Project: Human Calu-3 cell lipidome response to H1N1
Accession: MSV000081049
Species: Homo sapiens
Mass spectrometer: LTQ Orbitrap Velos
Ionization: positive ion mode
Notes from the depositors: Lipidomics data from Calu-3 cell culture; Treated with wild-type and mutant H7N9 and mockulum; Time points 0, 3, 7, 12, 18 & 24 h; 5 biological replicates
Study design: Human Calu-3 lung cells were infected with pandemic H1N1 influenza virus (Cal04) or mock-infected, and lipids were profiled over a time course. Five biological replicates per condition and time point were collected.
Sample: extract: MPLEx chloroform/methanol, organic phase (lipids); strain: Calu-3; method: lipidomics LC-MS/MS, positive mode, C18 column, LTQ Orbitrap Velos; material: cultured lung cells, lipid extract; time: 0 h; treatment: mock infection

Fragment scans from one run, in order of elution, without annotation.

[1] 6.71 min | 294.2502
113.069:5 142.095:17 154.095:90 195.146:47 212.173:2 224.172:40 227.922:4 229.920:4 253.920:2 262.119:2 277.074:6 294.250:100

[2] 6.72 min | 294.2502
142.042:3 154.002:25 158.987:2 174.197:3 195.101:4 221.059:3 224.101:100 225.225:4 231.001:3 234.142:7 258.111:3 262.138:9 266.134:2 276.187:18 277.099:14 277.944:2

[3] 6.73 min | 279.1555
95.084:55 105.032:100 109.100:50 110.070:17 121.100:21 123.115:34 135.115:23 141.068:18 149.021:64 157.062:28 158.994:20 159.078:29 161.057:98 173.989:28 174.997:39 201.043:37 218.987:16 219.054:25 233.093:33 243.207:23 261.087:22 261.217:52

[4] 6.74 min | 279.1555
133.137:4 149.004:23 157.117:12 161.031:4 163.131:4 167.080:13 173.143:4 175.192:6 179.222:4 195.229:7 205.025:100 209.209:4 219.104:13 221.197:5 223.228:12 233.212:16 237.115:6 243.154:28 247.183:4 251.180:5 261.269:90 262.070:14

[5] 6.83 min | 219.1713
89.103:7 99.097:9 107.102:23 126.090:14 145.103:83 149.054:27 151.034:20 158.984:23 161.107:13 162.008:15 163.144:100 166.958:20 173.145:19 177.090:28 177.963:63 178.963:12 188.939:10 193.133:6 201.083:47 202.191:14 203.095:9 203.981:6

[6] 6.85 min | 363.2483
105.032:15 122.839:5 130.085:7 149.021:59 175.054:5 221.964:7 231.918:23 234.114:6 235.072:11 236.103:45 241.913:8 241.987:26 271.960:32 284.352:6 302.149:9 304.833:9 317.095:12 321.952:12 322.848:100 332.843:19 345.893:6

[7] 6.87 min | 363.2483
99.063:28 149.043:16 245.269:3 247.076:100 251.081:3 265.173:23 303.050:6 304.088:2 305.308:4 307.148:3 317.137:4 319.021:3 320.978:5 321.930:3 331.126:3 332.036:2 333.027:2 345.156:32 346.213:12

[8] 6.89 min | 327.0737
133.080:3 175.047:9 187.137:2 207.066:9 221.198:4 223.173:3 231.161:4 239.235:2 250.941:100 267.116:11 282.066:4 283.162:5 284.186:2 285.138:3 291.108:4 300.913:4 309.238:25 310.215:4 318.807:4

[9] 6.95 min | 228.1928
97.107:2 129.057:2 135.172:2 151.174:3 175.121:34 193.118:99 210.163:19 211.166:100

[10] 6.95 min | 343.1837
98.983:56 101.095:19 105.032:65 121.027:4 124.998:28 138.991:4 143.008:100 169.024:7 187.033:14 194.993:4 199.070:32 240.229:14 243.096:86 265.937:7 275.099:5 282.084:5 316.856:4 320.850:9 325.120:5 325.223:9 326.228:4 328.090:11

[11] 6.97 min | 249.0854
91.053:4 98.095:23 105.032:44 107.084:5 119.084:5 121.100:10 133.099:7 135.115:6 147.115:6 152.068:17 161.094:4 165.089:4 203.176:13 205.097:4 207.123:4 221.093:11 221.186:19 231.077:5 231.147:7 231.171:7 234.088:24 249.086:100

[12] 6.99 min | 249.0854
105.062:12 129.056:9 137.119:7 142.939:5 161.111:7 165.127:7 175.082:7 176.122:5 179.080:9 186.969:6 189.153:12 191.124:14 192.987:5 203.103:30 205.008:14 207.220:17 213.093:10 217.075:8 221.156:31 231.158:100 232.063:5 234.137:5
